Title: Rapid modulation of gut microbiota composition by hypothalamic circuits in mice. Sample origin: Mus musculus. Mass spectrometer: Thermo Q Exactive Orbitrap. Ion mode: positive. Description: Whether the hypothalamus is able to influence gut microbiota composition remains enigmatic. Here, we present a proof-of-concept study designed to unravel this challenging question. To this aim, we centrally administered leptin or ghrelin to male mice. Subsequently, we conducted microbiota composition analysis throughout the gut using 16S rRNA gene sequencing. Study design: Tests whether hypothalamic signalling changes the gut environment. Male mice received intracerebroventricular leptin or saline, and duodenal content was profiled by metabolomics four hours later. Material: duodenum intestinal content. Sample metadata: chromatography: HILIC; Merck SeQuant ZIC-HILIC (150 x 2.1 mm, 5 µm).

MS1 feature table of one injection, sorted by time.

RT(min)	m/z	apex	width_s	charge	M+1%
7.85	155.0814	4.8e5	13	-	-
7.85	498.3288	4.8e5	19	-	-
7.85	452.2766	4.8e5	10	-	-
7.85	476.2769	3.9e5	13	-	-
7.85	394.1792	3.3e5	13	-	-
7.85	371.2540	2.9e5	13	-	-
7.85	204.0867	1.1e5	19	-	-
7.85	82.0527	8.5e4	46	-	-
7.90	316.1751	9.9e5	13	-	-
7.90	440.2770	9.1e5	10	-	-
7.90	182.0811	7.4e5	10	-	-
7.90	449.2757	7.0e5	16	-	-
7.90	83.0398	4.6e5	23	-	-
7.90	141.1134	4.4e5	39	-	-
7.90	181.0970	3.9e5	13	-	-
7.90	343.2951	3.8e5	16	-	-
7.90	156.1383	2.3e5	49	-	-
7.90	126.0549	1.8e5	33	-	-
7.90	206.0846	1.6e5	52	-	-
7.90	205.1209	1.5e5	13	-	-
7.90	360.1945	1.4e5	33	-	-
7.90	150.0584	1.1e5	43	-	-
7.90	102.1278	1.1e5	30	-	-
7.90	542.3547	8.9e4	23	-	-
7.90	100.1121	7.4e4	43	-	-
7.90	571.3809	6.8e4	20	-	-
7.90	81.0252	6.1e4	78	-	-
7.96	110.0200	1.0e6	49	-	-
7.96	206.0447	9.3e5	13	-	-
7.96	182.9851	8.0e5	23	-	-
7.96	350.2068	5.9e5	23	-	-
7.96	445.3013	4.3e5	16	1	21
7.96	433.2465	3.0e5	20	-	-
7.96	64.0160	2.9e5	49	-	-
7.96	146.1539	2.9e5	10	-	-
7.96	109.0224	1.2e5	16	-	-
7.96	83.0684	1.1e5	104	-	-
7.96	197.0008	1.0e5	46	-	-
7.96	432.2800	8.0e4	49	-	-
8.01	104.1125	1.6e6	13	-	-
8.01	334.1790	7.4e5	16	-	-
8.01	472.3123	1.8e5	16	-	-
8.01	140.0817	1.7e5	13	-	-
8.06	83.0583	1.2e6	39	-	-
8.06	207.2066	1.0e6	10	-	-
8.06	408.2485	2.6e5	16	-	-
8.12	836.6123	1.7e6	13	1	43
8.12	346.2332	1.5e6	13	1	13
8.12	766.5741	1.2e6	13	-	-
8.12	116.1069	1.0e6	23	-	-
8.12	473.2973	2.7e5	10	-	-
8.12	380.2175	1.6e5	39	-	-
8.17	384.1145	1.8e6	13	-	-
8.17	387.2598	1.3e6	13	1	23
8.17	516.3389	2.8e5	20	-	-
8.23	61.0399	1.8e6	23	-	-
8.23	399.2599	1.8e6	26	1	17
8.23	768.5881	8.5e5	10	-	-
8.23	861.6682	8.3e5	13	-	-
8.23	526.3136	5.7e5	13	-	-
8.23	889.7000	4.7e5	10	1	49
8.23	104.0796	3.4e5	20	-	-
8.28	772.5840	9.0e5	16	1	47
8.28	176.1115	4.2e5	13	-	-
8.28	800.6154	4.2e5	20	-	-
8.28	150.0584	7.9e4	16	-	-
8.34	175.1101	1.8e6	16	-	-
8.34	144.0808	1.6e6	13	-	-
8.34	167.0835	1.1e6	13	-	-
8.34	107.0491	8.9e5	10	-	-
8.34	84.2828	8.6e5	10	-	-
8.34	631.3660	7.2e5	10	-	-
8.34	92.0022	4.4e5	26	-	-
8.34	744.5533	3.4e5	19	1	55
8.34	189.6402	2.9e5	13	-	-
8.34	84.5079	2.7e5	10	-	-
8.34	184.0646	1.2e5	20	-	-
8.39	732.5534	1.2e6	13	1	37
8.39	744.5897	4.9e5	13	1	41
8.39	746.6038	4.9e5	16	-	-
8.39	431.2864	4.5e5	16	-	-
8.39	334.1789	4.4e5	13	-	-
8.39	443.2862	3.5e5	16	-	-
8.39	431.2322	1.3e5	20	-	-
8.45	86.0959	1.2e6	23	-	-
8.45	374.2281	8.5e5	16	1	13
8.45	104.1120	8.0e5	19	-	-
8.45	104.0782	6.9e5	13	-	-
8.45	104.1350	6.3e5	16	-	-
8.45	70.0651	3.4e5	13	-	-
8.45	85.0284	3.3e5	16	-	-
8.45	174.1124	2.8e5	16	-	-
8.45	362.2171	2.6e5	16	-	-
8.45	144.1017	2.5e5	16	-	-
8.45	104.1150	1.6e5	23	-	-
8.50	429.2703	1.7e6	13	1	22
8.50	204.1189	1.3e6	23	-	-
8.50	149.1366	8.8e5	13	-	-
8.50	314.2070	8.1e5	13	-	-
8.50	810.5991	7.7e5	16	-	-
8.50	146.9804	5.2e5	39	-	-
8.50	425.2753	4.9e5	13	-	-
8.50	405.2161	4.9e5	13	-	-
8.50	569.3649	4.3e5	16	-	-
8.50	72.0808	4.2e5	39	-	-
8.50	201.1233	2.9e5	19	-	-
8.50	458.2970	2.8e5	29	-	-
8.50	104.1363	2.7e5	13	-	-
8.50	611.2656	2.7e5	19	-	-
8.50	128.1071	2.6e5	23	-	-
8.50	477.2346	2.1e5	19	-	-
8.50	516.3010	2.0e5	13	-	-
8.55	417.2705	1.6e6	13	-	-
8.55	385.2440	1.6e6	13	1	27
8.55	209.0919	1.2e6	10	-	-
8.55	144.9822	1.1e6	32	-	-
8.55	115.0631	9.6e5	10	-	-
8.55	138.1219	8.7e5	10	-	-
8.55	417.2335	8.6e5	10	-	-
8.55	500.3080	8.6e5	13	-	-
8.55	134.0812	8.4e5	16	-	-
8.55	75.0310	7.2e5	13	-	-
8.55	346.1967	6.3e5	13	-	-
8.55	463.2547	5.8e5	13	-	-
8.55	131.1179	5.3e5	10	-	-
8.55	407.2286	5.3e5	19	-	-
8.55	693.3597	4.6e5	16	1	52
8.55	529.3343	4.1e5	13	-	-
8.55	431.2490	3.5e5	16	-	-
8.55	527.3182	2.9e5	13	-	-
8.55	555.3490	2.4e5	13	-	-
8.55	528.3395	2.1e5	19	-	-
8.55	530.3183	1.9e5	23	-	-
8.55	69.0694	1.9e5	16	-	-
8.55	502.2656	1.9e5	13	-	-
8.55	816.6443	1.8e5	26	-	-
8.55	106.0525	1.3e5	91	-	-
8.61	488.3079	4.6e5	19	-	-
8.61	70.0652	2.7e5	26	-	-
8.61	140.0705	1.0e5	26	-	-
8.61	130.1230	9.9e4	32	-	-
8.61	125.0712	7.1e4	19	-	-
8.66	555.3098	1.3e6	16	1	29
8.66	276.1802	1.3e6	10	-	-
8.66	813.6836	1.3e6	10	1	50
8.66	74.0964	1.1e6	39	-	-
8.66	360.2120	1.1e6	19	1	20
8.66	126.0661	8.1e5	20	-	-
8.66	811.6682	7.5e5	10	-	-
8.66	504.2816	6.9e5	13	1	26
8.66	393.2125	6.8e5	13	-	-
8.66	182.9851	6.4e5	39	-	-
8.66	433.2467	6.2e5	19	-	-
8.66	417.2166	5.7e5	10	-	-
8.66	88.0757	5.1e5	26	-	-
8.66	375.2021	3.7e5	16	-	-
8.66	142.1227	3.2e5	36	-	-
8.66	617.3667	3.1e5	19	-	-
8.66	147.1145	3.0e5	23	-	-
8.66	322.1757	2.9e5	19	-	-
8.66	785.6515	2.5e5	13	-	-
8.66	587.2815	2.4e5	13	-	-
8.66	115.0866	1.8e5	91	-	-
8.66	224.0115	1.0e5	105	-	-
8.71	132.1418	1.4e6	13	-	-
8.71	231.1700	1.3e6	10	-	-
8.71	302.1494	9.4e5	13	-	-
8.71	132.0592	8.2e5	23	-	-
8.71	141.1234	6.3e5	19	-	-
8.71	132.1377	4.4e5	19	-	-
8.71	219.1338	3.8e5	13	-	-
8.71	626.3863	3.2e5	10	-	-
8.71	364.1881	2.9e5	29	-	-
8.71	371.2285	2.5e5	46	-	-
8.71	449.2393	2.0e5	13	-	-
8.71	392.1846	1.3e5	20	-	-
8.71	82.0526	9.1e4	107	-	-
8.71	96.0574	8.4e4	75	-	-
8.77	442.2658	1.5e6	16	-	-
8.77	701.5586	1.2e6	13	-	-
8.77	415.2544	1.1e6	13	-	-
8.77	312.1912	1.1e6	13	-	-
8.77	731.6054	8.7e5	13	1	52
8.77	235.1107	7.7e5	16	-	-
8.77	444.2814	7.3e5	19	-	-
8.77	114.0914	6.8e5	23	-	-
8.77	445.2650	4.5e5	23	-	-
8.77	115.0745	3.4e5	16	-	-
8.77	597.2860	2.8e5	16	-	-
8.77	522.3282	1.7e5	13	-	-
8.77	457.2470	1.2e5	23	-	-
8.77	131.5335	9.4e4	16	-	-
8.82	83.0579	8.1e5	45	-	-
8.82	515.3180	7.0e5	13	-	-
8.82	330.2021	4.6e5	13	-	-
8.82	599.3766	2.8e5	23	-	-
8.82	112.0758	2.2e5	20	-	-
8.82	490.2674	1.9e5	33	-	-
8.82	437.2389	1.8e5	16	-	-
8.82	457.2653	1.3e5	42	-	-
